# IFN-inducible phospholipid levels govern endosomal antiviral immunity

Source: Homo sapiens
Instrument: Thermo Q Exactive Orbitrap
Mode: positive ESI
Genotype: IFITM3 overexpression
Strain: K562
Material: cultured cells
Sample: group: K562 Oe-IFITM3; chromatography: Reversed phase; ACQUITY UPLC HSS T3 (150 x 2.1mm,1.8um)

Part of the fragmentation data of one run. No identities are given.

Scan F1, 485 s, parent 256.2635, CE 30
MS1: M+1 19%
58.0660 = 40%, 80.9488 = 30%, 95.0861 = 34%, 98.9758 = 58%, 104.9928 = 77%, 158.0127 = 36%, 175.9851 = 100%, 176.0237 = 51%, 194.9928 = 31%, 256.2633 = 84%

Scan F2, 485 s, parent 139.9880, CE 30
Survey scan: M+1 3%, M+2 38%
55.0552 = 3%, 56.0504 = 17%, 57.0708 = 8%, 58.0660 = 100%, 59.0694 = 4%, 70.0659 = 9%, 72.0816 = 39%, 84.0814 = 24%, 86.0971 = 4%, 124.1123 = 3%

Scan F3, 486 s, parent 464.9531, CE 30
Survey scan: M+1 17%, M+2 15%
59.0612 = 41%, 92.0778 = 51%, 136.9404 = 100%, 301.2419 = 25%, 347.0145 = 20%, 368.0817 = 27%, 463.3015 = 36%

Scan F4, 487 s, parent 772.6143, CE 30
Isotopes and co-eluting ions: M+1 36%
71.0864 = 66%, 76.8895 = 64%, 89.0603 = 100%, 92.0775 = 58%, 167.8189 = 63%

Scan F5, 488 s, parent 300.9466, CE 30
75.0128 = 25%, 92.0761 = 29%, 102.0920 = 31%, 115.9781 = 29%, 136.9402 = 100%, 182.0434 = 26%, 240.2326 = 88%, 250.3032 = 29%, 275.3148 = 31%

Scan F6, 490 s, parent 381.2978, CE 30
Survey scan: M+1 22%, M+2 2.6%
61.9880 = 45%, 87.8729 = 48%, 92.0787 = 49%, 107.9675 = 46%, 136.9403 = 100%, 137.8656 = 46%, 381.2994 = 91%

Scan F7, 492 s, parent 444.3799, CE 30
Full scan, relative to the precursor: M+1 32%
53.9988 = 5%, 59.0613 = 100%, 60.0075 = 4%, 88.8739 = 6%, 92.0746 = 12%, 92.0797 = 11%, 93.0334 = 6%, 224.7438 = 6%

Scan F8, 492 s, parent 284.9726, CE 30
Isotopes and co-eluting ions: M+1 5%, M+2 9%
57.0204 = 63%, 57.0708 = 60%, 58.0662 = 59%, 71.0867 = 65%, 81.0712 = 64%, 120.9662 = 100%, 136.9407 = 82%

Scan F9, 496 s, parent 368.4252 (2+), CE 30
71.0864 = 12%, 77.5509 = 11%, 104.9927 = 14%, 107.9670 = 21%, 111.0445 = 13%, 129.0549 = 24%, 147.0661 = 14%, 155.3963 = 12%, 368.4261 = 100%, 584.3513 = 13%

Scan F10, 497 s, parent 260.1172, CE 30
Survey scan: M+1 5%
98.9759 = 100%, 116.9861 = 46%, 132.1384 = 58%, 134.9965 = 15%, 158.0125 = 16%, 158.9724 = 20%, 160.0456 = 11%, 175.9859 = 13%, 176.9830 = 26%, 177.0436 = 14%

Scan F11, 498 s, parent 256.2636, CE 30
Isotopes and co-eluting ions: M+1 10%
58.0660 = 40%, 98.9758 = 62%, 104.9928 = 66%, 116.9718 = 29%, 116.9862 = 49%, 158.0125 = 68%, 175.9852 = 72%, 176.0227 = 67%, 194.9928 = 41%, 256.2640 = 100%

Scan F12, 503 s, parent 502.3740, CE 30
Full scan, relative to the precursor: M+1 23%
59.0613 = 87%, 71.0864 = 63%, 92.0747 = 66%, 92.0799 = 100%, 102.1286 = 53%, 116.9541 = 48%, 128.9542 = 60%, 186.9954 = 54%, 315.6866 = 50%

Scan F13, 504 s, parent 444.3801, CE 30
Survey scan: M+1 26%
52.0420 = 9%, 59.0613 = 100%, 92.0769 = 12%, 226.9097 = 10%, 256.2594 = 10%

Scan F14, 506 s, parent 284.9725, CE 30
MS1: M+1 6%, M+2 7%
66.0142 = 69%, 104.9926 = 100%, 120.9663 = 99%, 139.0801 = 62%

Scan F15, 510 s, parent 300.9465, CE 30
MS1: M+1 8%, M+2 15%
59.0614 = 18%, 62.9826 = 21%, 80.9484 = 23%, 92.0772 = 36%, 129.0545 = 27%, 136.9401 = 100%, 240.2322 = 65%, 281.8822 = 22%

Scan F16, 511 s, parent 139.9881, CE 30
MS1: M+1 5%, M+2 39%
55.0552 = 3%, 56.0504 = 18%, 57.0708 = 7%, 58.0660 = 100%, 59.0694 = 3%, 70.0659 = 8%, 72.0816 = 38%, 84.0814 = 23%, 86.0971 = 4%, 124.1123 = 3%

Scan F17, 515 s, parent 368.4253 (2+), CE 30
57.0709 = 14%, 71.0863 = 19%, 88.1128 = 13%, 107.9673 = 14%, 111.0445 = 28%, 129.0550 = 82%, 147.0648 = 28%, 221.0299 = 12%, 257.0419 = 12%, 368.4247 = 100%

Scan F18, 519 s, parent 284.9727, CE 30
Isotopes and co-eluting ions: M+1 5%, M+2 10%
59.0614 = 47%, 69.0707 = 36%, 97.1018 = 64%, 104.9928 = 82%, 107.9678 = 44%, 120.9668 = 100%, 249.1834 = 56%, 263.9839 = 52%

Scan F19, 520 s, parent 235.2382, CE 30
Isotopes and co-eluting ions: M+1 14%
76.0764 = 2%, 118.1229 = 100%, 119.1263 = 7%, 132.1384 = 11%

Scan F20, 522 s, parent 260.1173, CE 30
98.9758 = 100%, 116.9862 = 43%, 132.1384 = 34%, 140.0019 = 11%, 158.0127 = 15%, 158.9729 = 15%, 160.0457 = 12%, 176.0230 = 10%, 176.9828 = 31%, 177.0434 = 9%

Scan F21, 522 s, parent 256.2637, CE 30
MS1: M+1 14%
98.9760 = 100%, 104.9927 = 79%, 116.9863 = 49%, 157.9748 = 41%, 158.0126 = 91%, 171.9447 = 50%, 175.9849 = 88%, 176.0232 = 86%, 194.9926 = 80%, 256.2632 = 75%

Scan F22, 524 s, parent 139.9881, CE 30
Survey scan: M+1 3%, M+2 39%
56.0504 = 18%, 57.0708 = 7%, 58.0660 = 100%, 59.0694 = 3%, 67.0551 = 3%, 70.0659 = 9%, 72.0816 = 40%, 84.0815 = 24%, 86.0971 = 5%, 124.1122 = 3%

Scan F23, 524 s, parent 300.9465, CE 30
62.9830 = 20%, 80.9486 = 28%, 81.0705 = 22%, 136.9403 = 100%, 240.2316 = 73%

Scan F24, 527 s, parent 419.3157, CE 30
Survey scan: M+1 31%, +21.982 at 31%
57.0708 = 53%, 71.0864 = 100%, 72.0897 = 12%, 80.9485 = 18%, 81.9648 = 13%, 85.1019 = 74%, 104.0441 = 12%, 149.0235 = 86%, 171.1378 = 73%, 191.9265 = 13%

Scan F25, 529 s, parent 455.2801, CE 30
59.0609 = 79%, 89.0606 = 100%, 92.0775 = 97%, 115.0750 = 83%, 189.0206 = 91%, 313.7491 = 77%

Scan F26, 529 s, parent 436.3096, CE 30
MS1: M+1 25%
54.9847 = 50%, 60.0714 = 54%, 80.0107 = 59%, 107.9673 = 100%, 291.7465 = 67%

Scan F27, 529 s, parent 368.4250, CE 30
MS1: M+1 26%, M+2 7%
71.0865 = 17%, 101.0605 = 20%, 102.1286 = 12%, 111.0444 = 25%, 120.9667 = 14%, 129.0546 = 34%, 133.8664 = 11%, 147.0650 = 14%, 368.4254 = 100%

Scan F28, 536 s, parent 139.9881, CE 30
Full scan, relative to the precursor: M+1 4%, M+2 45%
56.0504 = 17%, 57.0708 = 7%, 58.0660 = 100%, 59.0694 = 3%, 67.0551 = 3%, 70.0659 = 8%, 72.0816 = 38%, 84.0815 = 23%, 86.0971 = 4%, 124.1122 = 3%

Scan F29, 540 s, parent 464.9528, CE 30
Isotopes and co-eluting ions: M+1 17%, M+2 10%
59.0613 = 30%, 81.9216 = 24%, 92.0767 = 85%, 107.9673 = 26%, 136.9401 = 100%, 138.9400 = 27%, 218.9441 = 29%, 435.0660 = 34%, 446.2033 = 30%

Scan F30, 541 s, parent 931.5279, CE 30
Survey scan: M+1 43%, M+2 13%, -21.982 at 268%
109.0015 = 6%, 255.0540 = 6%, 286.9903 = 100%, 931.5194 = 17%

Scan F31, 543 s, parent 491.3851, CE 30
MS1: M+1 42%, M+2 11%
59.0613 = 100%, 59.9322 = 15%, 72.0282 = 17%, 92.0791 = 30%, 119.1300 = 16%

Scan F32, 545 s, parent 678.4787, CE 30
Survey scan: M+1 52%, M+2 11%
89.0604 = 27%, 133.0853 = 15%, 184.0731 = 100%, 301.2313 = 14%

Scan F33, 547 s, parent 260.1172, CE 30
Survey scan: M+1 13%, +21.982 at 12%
98.9759 = 100%, 116.9862 = 48%, 132.1384 = 32%, 134.9968 = 13%, 158.0128 = 14%, 158.9724 = 17%, 160.0457 = 12%, 176.9830 = 27%, 177.0184 = 8%, 177.0434 = 8%

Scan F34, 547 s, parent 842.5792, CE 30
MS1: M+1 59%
59.0614 = 100%, 60.0180 = 14%, 93.9967 = 16%, 103.9881 = 16%, 479.9135 = 18%

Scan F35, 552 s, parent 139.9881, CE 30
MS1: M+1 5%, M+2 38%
55.0552 = 3%, 56.0504 = 18%, 57.0708 = 7%, 58.0660 = 100%, 59.0694 = 4%, 70.0659 = 9%, 72.0816 = 37%, 84.0814 = 23%, 86.0971 = 4%, 124.1121 = 3%

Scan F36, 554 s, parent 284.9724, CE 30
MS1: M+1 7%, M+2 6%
69.0709 = 29%, 86.9260 = 35%, 104.9925 = 100%, 109.1018 = 34%, 120.9668 = 99%, 123.1171 = 35%, 179.9924 = 44%, 242.1734 = 36%, 249.1855 = 50%, 267.8548 = 32%

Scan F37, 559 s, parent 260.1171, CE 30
98.9759 = 100%, 116.9862 = 41%, 132.1385 = 37%, 134.9967 = 15%, 158.0125 = 17%, 158.9729 = 16%, 160.0454 = 18%, 176.0225 = 11%, 176.9831 = 27%, 177.0435 = 10%

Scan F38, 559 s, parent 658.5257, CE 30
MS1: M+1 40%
71.0865 = 71%, 89.0603 = 51%, 92.0776 = 100%, 185.0803 = 91%, 236.8921 = 42%, 327.0564 = 54%, 495.4396 = 79%

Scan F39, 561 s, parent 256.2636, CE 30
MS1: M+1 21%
98.9758 = 100%, 104.9927 = 37%, 153.9338 = 34%, 157.9748 = 32%, 158.0126 = 61%, 171.9446 = 47%, 175.9853 = 80%, 176.0228 = 57%, 194.9924 = 53%, 256.2640 = 58%

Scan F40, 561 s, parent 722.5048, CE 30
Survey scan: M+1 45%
56.9487 = 32%, 80.8771 = 35%, 89.0605 = 100%, 133.0863 = 62%, 171.0255 = 35%, 184.0723 = 48%, 284.7408 = 36%, 528.7012 = 47%, 705.6896 = 55%

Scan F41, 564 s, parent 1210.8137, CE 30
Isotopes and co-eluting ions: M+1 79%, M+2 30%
87.9371 = 3%, 92.0796 = 5%, 203.1066 = 10%, 219.1746 = 4%, 259.1691 = 100%, 260.1719 = 16%, 297.8987 = 3%, 511.1227 = 4%, 599.8171 = 3%, 1110.8219 = 4%

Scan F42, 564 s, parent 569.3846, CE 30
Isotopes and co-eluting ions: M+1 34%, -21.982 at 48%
59.0614 = 49%, 92.0759 = 37%, 111.1108 = 35%, 564.2025 = 40%, 569.3818 = 100%

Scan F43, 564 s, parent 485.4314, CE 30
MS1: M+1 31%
59.0612 = 100%, 88.1127 = 19%, 92.0771 = 33%, 106.0073 = 22%, 459.0169 = 21%

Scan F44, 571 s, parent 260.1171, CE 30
98.9758 = 100%, 116.9862 = 44%, 132.1384 = 33%, 134.9967 = 12%, 158.0129 = 18%, 158.9726 = 19%, 160.0452 = 15%, 176.0234 = 13%, 176.9832 = 30%, 177.0434 = 9%

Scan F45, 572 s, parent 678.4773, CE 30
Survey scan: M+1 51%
61.0025 = 30%, 71.0865 = 31%, 89.0604 = 100%, 92.0780 = 76%, 154.8428 = 31%, 183.2072 = 27%, 184.0736 = 33%, 186.9951 = 35%, 511.3740 = 32%

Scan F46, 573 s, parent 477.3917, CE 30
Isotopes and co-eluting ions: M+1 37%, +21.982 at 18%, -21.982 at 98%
59.0612 = 100%, 72.0052 = 37%, 80.9485 = 42%, 88.1130 = 62%, 92.0770 = 92%, 107.9676 = 57%, 126.0713 = 38%, 300.2574 = 54%, 477.3895 = 69%

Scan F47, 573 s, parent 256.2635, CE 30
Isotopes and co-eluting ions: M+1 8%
98.9759 = 100%, 104.9928 = 48%, 116.9859 = 45%, 153.9339 = 27%, 158.0125 = 72%, 171.9440 = 58%, 175.9852 = 93%, 176.0226 = 92%, 194.9924 = 55%, 256.2637 = 62%

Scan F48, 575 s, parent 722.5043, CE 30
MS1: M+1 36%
89.0603 = 63%, 92.0772 = 69%, 94.0399 = 26%, 113.0377 = 26%, 124.9987 = 33%, 133.0863 = 32%, 184.0735 = 100%, 542.4905 = 52%

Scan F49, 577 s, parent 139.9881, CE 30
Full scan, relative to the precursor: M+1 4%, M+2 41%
55.0552 = 3%, 56.0504 = 20%, 57.0708 = 8%, 58.0660 = 100%, 59.0694 = 3%, 70.0659 = 9%, 72.0816 = 37%, 84.0814 = 22%, 86.0971 = 4%, 124.1122 = 3%

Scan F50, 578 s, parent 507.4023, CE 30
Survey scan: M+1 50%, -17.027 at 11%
59.0613 = 100%, 92.0742 = 29%, 92.0791 = 66%, 107.9672 = 37%, 113.9995 = 25%, 143.0968 = 32%, 183.8835 = 34%, 507.4054 = 30%

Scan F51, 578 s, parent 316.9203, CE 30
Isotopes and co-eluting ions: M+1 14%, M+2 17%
70.1020 = 33%, 136.9401 = 100%, 238.2178 = 35%, 256.2637 = 45%

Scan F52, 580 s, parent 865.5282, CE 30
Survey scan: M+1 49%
86.0970 = 41%, 92.0762 = 27%, 92.0815 = 21%, 97.8704 = 20%, 146.9816 = 100%, 204.0186 = 20%, 355.0936 = 27%, 533.8643 = 24%, 575.4996 = 34%, 597.4843 = 33%

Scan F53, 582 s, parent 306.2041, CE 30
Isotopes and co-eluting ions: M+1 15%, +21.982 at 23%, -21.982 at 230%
59.0613 = 56%, 73.9595 = 32%, 80.9486 = 50%, 83.0225 = 37%, 92.0790 = 100%, 196.1151 = 41%

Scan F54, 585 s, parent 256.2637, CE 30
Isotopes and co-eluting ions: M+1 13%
98.9757 = 100%, 104.9928 = 36%, 116.9862 = 41%, 153.9349 = 38%, 158.0124 = 85%, 171.9444 = 54%, 175.9856 = 75%, 176.0227 = 83%, 194.9930 = 69%, 256.2641 = 40%

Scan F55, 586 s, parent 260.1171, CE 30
98.9759 = 100%, 114.9832 = 9%, 116.9862 = 48%, 132.1387 = 25%, 134.9967 = 14%, 158.0126 = 14%, 158.9729 = 18%, 160.0453 = 18%, 176.9829 = 31%, 177.0184 = 11%

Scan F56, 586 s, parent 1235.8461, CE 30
145.1600 = 85%, 209.0654 = 79%, 767.4677 = 95%, 883.4033 = 94%, 1013.1381 = 84%, 1122.9362 = 100%

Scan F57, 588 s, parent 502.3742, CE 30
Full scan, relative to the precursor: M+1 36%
59.0612 = 100%, 88.1131 = 64%, 89.0603 = 77%, 102.1280 = 89%, 107.1105 = 54%, 131.0233 = 54%, 183.2023 = 56%, 185.9780 = 49%, 249.8794 = 53%, 259.0989 = 49%

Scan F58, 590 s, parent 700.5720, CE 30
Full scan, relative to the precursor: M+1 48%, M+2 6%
57.0708 = 34%, 71.0863 = 34%, 83.0860 = 32%, 95.0860 = 40%, 109.1014 = 42%, 111.0446 = 49%, 129.0544 = 28%, 184.0732 = 51%, 427.3065 = 34%, 537.4896 = 100%

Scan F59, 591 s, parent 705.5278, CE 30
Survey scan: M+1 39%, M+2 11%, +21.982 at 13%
85.8849 = 8%, 86.0971 = 14%, 92.0758 = 16%, 146.1888 = 10%, 184.0734 = 100%, 503.2640 = 9%, 612.4876 = 9%, 647.2285 = 10%, 705.5219 = 13%

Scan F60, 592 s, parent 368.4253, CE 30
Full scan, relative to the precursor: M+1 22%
57.0708 = 12%, 92.0778 = 14%, 101.0598 = 16%, 102.1278 = 11%, 104.9925 = 11%, 107.9675 = 12%, 111.0445 = 12%, 129.0545 = 22%, 147.0651 = 10%, 368.4256 = 100%

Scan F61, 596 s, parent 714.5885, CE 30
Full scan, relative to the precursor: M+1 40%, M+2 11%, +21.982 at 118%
57.0708 = 54%, 59.0614 = 32%, 83.0861 = 50%, 92.0763 = 53%, 139.1245 = 31%, 184.0733 = 100%, 198.0219 = 29%, 213.1114 = 71%, 523.4700 = 35%, 596.8370 = 36%

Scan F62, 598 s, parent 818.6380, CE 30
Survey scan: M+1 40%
86.0970 = 10%, 86.9276 = 3%, 92.0753 = 4%, 146.9817 = 7%, 184.0734 = 100%, 448.1574 = 3%, 713.7032 = 3%

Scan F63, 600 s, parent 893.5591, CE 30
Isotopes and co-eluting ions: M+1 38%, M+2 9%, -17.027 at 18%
86.0969 = 45%, 146.9813 = 100%, 160.1724 = 17%, 236.9070 = 18%, 625.5170 = 64%, 626.5198 = 24%, 749.5092 = 37%, 795.7592 = 19%, 808.5804 = 32%, 809.5939 = 19%

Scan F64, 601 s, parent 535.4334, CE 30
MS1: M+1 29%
88.1128 = 47%, 92.0783 = 25%, 167.0551 = 40%, 219.7945 = 18%, 252.2669 = 21%, 264.2684 = 100%, 299.0618 = 53%, 300.0638 = 27%, 474.4541 = 24%, 535.4388 = 24%

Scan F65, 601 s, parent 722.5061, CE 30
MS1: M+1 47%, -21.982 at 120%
57.0707 = 45%, 69.0704 = 41%, 71.0863 = 52%, 89.0604 = 58%, 92.0789 = 42%, 133.0859 = 46%, 184.0738 = 52%, 470.0162 = 44%, 578.5227 = 100%, 579.5229 = 48%

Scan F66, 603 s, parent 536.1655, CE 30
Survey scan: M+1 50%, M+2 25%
73.0475 = 9%, 88.1128 = 10%, 92.0791 = 9%, 149.0444 = 8%, 167.0553 = 13%, 252.2682 = 11%, 264.2685 = 100%, 282.2796 = 11%, 299.0614 = 36%, 300.0624 = 12%

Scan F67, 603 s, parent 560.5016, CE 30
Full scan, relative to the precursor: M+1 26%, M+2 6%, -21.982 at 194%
59.0615 = 57%, 70.0090 = 29%, 88.1128 = 39%, 92.0743 = 31%, 92.0794 = 70%, 126.9812 = 29%, 136.9400 = 100%, 222.9023 = 30%, 557.7737 = 36%, 560.4991 = 93%

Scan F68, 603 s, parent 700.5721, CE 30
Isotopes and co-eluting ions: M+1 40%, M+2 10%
57.0707 = 60%, 59.0613 = 100%, 71.0865 = 75%, 95.0861 = 50%, 109.1015 = 64%, 142.0527 = 54%, 184.0735 = 55%, 433.0562 = 53%, 525.4150 = 59%, 539.4248 = 54%

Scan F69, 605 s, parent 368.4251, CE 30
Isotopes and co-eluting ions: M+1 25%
92.0733 = 5%, 92.0789 = 11%, 102.1283 = 6%, 107.9674 = 5%, 111.0445 = 8%, 129.0545 = 10%, 180.0362 = 4%, 245.0532 = 5%, 268.2635 = 4%, 368.4249 = 100%

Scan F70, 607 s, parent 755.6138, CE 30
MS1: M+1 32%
57.9494 = 9%, 59.0613 = 59%, 97.1019 = 14%, 103.1320 = 12%, 164.0093 = 14%, 184.0734 = 100%, 269.9701 = 13%, 331.3488 = 13%, 403.1923 = 12%, 436.4702 = 11%

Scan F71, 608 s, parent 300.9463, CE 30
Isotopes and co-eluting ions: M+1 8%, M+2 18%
59.0612 = 29%, 134.0283 = 17%, 136.9403 = 100%, 158.2064 = 19%, 240.2322 = 80%

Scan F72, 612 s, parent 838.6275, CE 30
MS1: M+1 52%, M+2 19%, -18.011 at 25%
86.0969 = 14%, 184.0735 = 100%, 255.9278 = 7%, 315.1481 = 7%, 418.9714 = 8%, 524.2038 = 8%

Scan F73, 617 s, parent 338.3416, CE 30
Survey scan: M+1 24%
57.0708 = 95%, 69.0707 = 100%, 71.0863 = 66%, 81.0707 = 83%, 83.0860 = 80%, 85.1018 = 45%, 97.1017 = 86%, 109.1014 = 51%, 121.1012 = 81%, 338.3400 = 75%

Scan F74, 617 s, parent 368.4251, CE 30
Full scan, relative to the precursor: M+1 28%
71.0863 = 4%, 92.0737 = 5%, 92.0793 = 6%, 101.0600 = 4%, 102.1283 = 4%, 111.0444 = 6%, 129.0543 = 6%, 147.0650 = 4%, 265.0655 = 3%, 368.4249 = 100%

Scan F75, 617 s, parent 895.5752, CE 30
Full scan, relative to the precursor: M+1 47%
86.0971 = 34%, 91.9686 = 13%, 146.9816 = 100%, 528.2849 = 14%, 561.1367 = 14%, 627.5313 = 39%, 739.6287 = 13%, 751.5204 = 21%, 810.5955 = 17%, 811.6045 = 21%

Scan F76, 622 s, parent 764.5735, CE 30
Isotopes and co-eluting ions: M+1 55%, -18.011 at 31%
60.0817 = 5%, 102.1282 = 100%, 103.1314 = 7%, 184.0732 = 4%

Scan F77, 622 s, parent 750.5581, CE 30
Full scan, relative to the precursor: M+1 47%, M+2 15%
88.1127 = 100%, 89.1159 = 6%

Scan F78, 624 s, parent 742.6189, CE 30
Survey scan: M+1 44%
59.0613 = 22%, 71.0862 = 26%, 83.0863 = 18%, 92.0747 = 14%, 92.0797 = 20%, 184.0734 = 100%, 185.0795 = 17%, 590.8402 = 17%, 641.9214 = 14%, 685.4328 = 29%

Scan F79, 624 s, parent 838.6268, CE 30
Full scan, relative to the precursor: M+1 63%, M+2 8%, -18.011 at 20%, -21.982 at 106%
59.9603 = 13%, 86.0972 = 13%, 91.0169 = 13%, 146.9827 = 20%, 183.1633 = 15%, 184.0728 = 100%, 268.9778 = 14%, 438.2988 = 15%, 542.5952 = 15%, 762.5001 = 17%

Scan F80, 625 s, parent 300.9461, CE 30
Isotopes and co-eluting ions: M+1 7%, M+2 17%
50.0158 = 22%, 55.9855 = 20%, 59.0613 = 63%, 95.0862 = 29%, 136.9403 = 100%, 138.9394 = 37%, 182.0922 = 28%, 220.0699 = 25%, 240.2323 = 92%

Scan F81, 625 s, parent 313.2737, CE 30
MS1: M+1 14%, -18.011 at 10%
57.0709 = 42%, 69.0707 = 62%, 91.0547 = 100%, 217.1573 = 55%, 217.2157 = 62%, 256.2635 = 53%, 313.2782 = 62%

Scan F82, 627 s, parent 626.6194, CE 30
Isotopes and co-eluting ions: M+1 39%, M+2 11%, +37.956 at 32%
59.0613 = 100%, 60.0564 = 2%, 88.1127 = 5%, 92.0781 = 5%, 135.1189 = 2%, 136.9395 = 3%, 173.8647 = 3%, 425.6988 = 3%

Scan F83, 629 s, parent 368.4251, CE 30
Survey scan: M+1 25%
57.0708 = 4%, 71.0862 = 6%, 81.0706 = 6%, 97.1019 = 4%, 101.0605 = 5%, 102.1282 = 7%, 111.0446 = 6%, 129.0549 = 7%, 268.2634 = 5%, 368.4250 = 100%

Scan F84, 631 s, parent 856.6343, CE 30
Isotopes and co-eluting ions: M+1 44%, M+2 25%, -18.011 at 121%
75.0758 = 36%, 215.9854 = 36%, 274.0157 = 39%, 521.2582 = 51%, 558.1105 = 40%, 645.5212 = 42%, 703.0591 = 44%, 773.5349 = 91%, 774.5366 = 100%, 775.5464 = 54%

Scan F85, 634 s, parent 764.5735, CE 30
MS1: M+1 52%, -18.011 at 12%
59.0614 = 3%, 60.0815 = 5%, 89.0602 = 3%, 102.1282 = 100%, 103.1313 = 7%, 133.0867 = 3%, 184.0732 = 25%, 264.2679 = 18%, 282.2790 = 3%, 369.8707 = 3%

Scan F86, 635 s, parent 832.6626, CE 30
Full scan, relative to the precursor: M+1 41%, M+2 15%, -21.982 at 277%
92.0787 = 21%, 146.9820 = 13%, 184.0733 = 51%, 333.2682 = 11%, 348.6617 = 12%, 409.4445 = 12%, 462.5120 = 12%, 643.2718 = 12%, 652.6008 = 28%, 832.6598 = 100%

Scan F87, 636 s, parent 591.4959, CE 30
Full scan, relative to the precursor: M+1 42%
57.0707 = 36%, 59.0613 = 42%, 71.0863 = 55%, 85.1017 = 24%, 89.0603 = 33%, 92.0785 = 29%, 133.0863 = 25%, 319.1530 = 22%, 564.0671 = 25%, 591.4941 = 100%

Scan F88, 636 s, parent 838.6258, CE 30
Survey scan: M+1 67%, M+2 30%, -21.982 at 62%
59.0612 = 21%, 92.0794 = 32%, 146.9811 = 27%, 184.0734 = 100%, 268.9790 = 25%, 521.2595 = 25%, 534.7374 = 19%, 652.6089 = 24%, 773.5369 = 37%, 774.5485 = 24%

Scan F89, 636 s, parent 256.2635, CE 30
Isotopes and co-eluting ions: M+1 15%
59.0612 = 38%, 98.9757 = 85%, 153.9339 = 33%, 155.9306 = 31%, 158.0123 = 57%, 171.9437 = 100%, 175.9851 = 56%, 176.0231 = 56%, 194.9925 = 36%, 256.2635 = 72%

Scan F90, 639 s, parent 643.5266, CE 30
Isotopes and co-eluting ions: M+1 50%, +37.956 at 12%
59.0612 = 100%, 92.0746 = 77%, 92.0799 = 73%, 97.1020 = 35%, 126.8794 = 37%, 136.9400 = 39%, 138.9788 = 36%, 568.6475 = 53%, 643.5208 = 78%

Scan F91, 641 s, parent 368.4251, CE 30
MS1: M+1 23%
59.0610 = 3%, 71.0864 = 3%, 81.0702 = 4%, 92.0782 = 8%, 102.1277 = 5%, 129.0548 = 8%, 149.0943 = 3%, 161.1324 = 3%, 202.9701 = 4%, 368.4250 = 100%

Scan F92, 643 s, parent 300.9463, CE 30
59.0612 = 37%, 71.0866 = 18%, 85.0357 = 15%, 102.0918 = 29%, 108.9004 = 18%, 136.9401 = 100%, 153.9669 = 17%, 164.1743 = 15%, 229.0149 = 19%, 240.2319 = 87%

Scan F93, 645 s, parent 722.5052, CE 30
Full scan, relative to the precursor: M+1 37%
59.0612 = 100%, 71.0864 = 27%, 89.0601 = 50%, 102.1282 = 31%, 184.0732 = 43%, 250.7322 = 27%, 495.2651 = 64%

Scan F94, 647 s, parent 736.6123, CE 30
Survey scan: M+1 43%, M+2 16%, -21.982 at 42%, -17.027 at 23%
59.0613 = 62%, 75.8869 = 19%, 92.0789 = 27%, 126.0887 = 19%, 133.8819 = 23%, 213.0063 = 40%, 229.0014 = 100%, 310.1942 = 19%, 449.2922 = 23%, 566.5709 = 21%

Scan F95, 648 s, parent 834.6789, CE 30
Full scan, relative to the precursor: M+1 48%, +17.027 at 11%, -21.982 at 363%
59.0612 = 14%, 78.9432 = 10%, 90.0169 = 10%, 92.0759 = 25%, 97.9350 = 10%, 184.0735 = 26%, 271.1905 = 10%, 730.6111 = 10%, 834.6780 = 100%

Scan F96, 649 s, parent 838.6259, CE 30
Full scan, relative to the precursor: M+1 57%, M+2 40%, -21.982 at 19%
59.0613 = 36%, 92.0773 = 58%, 184.0732 = 39%, 521.2651 = 43%, 761.5043 = 38%, 773.5362 = 100%, 774.5395 = 38%, 775.5497 = 36%, 834.6869 = 38%, 835.6815 = 36%

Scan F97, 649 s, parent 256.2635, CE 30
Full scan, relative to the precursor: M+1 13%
59.0612 = 61%, 98.9759 = 84%, 104.9925 = 49%, 153.9345 = 65%, 158.0122 = 54%, 171.9440 = 100%, 173.9412 = 63%, 175.9855 = 57%, 176.0229 = 63%, 256.2634 = 77%

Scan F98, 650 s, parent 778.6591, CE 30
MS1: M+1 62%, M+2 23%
92.0774 = 14%, 184.0733 = 21%, 227.0218 = 38%, 239.0586 = 64%, 240.0591 = 17%, 243.0164 = 44%, 255.0529 = 57%, 256.0538 = 20%, 271.0484 = 100%, 272.0480 = 28%

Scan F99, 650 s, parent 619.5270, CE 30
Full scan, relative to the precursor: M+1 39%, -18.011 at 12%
59.0613 = 21%, 71.0862 = 17%, 88.1125 = 12%, 92.0747 = 23%, 93.8931 = 12%, 119.9318 = 11%, 187.2374 = 13%, 373.3742 = 12%, 570.0548 = 13%, 619.5250 = 100%

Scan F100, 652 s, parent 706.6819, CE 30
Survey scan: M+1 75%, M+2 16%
55.9722 = 4%, 57.9601 = 4%, 59.0613 = 100%, 102.1286 = 6%, 168.9134 = 4%, 350.0828 = 5%
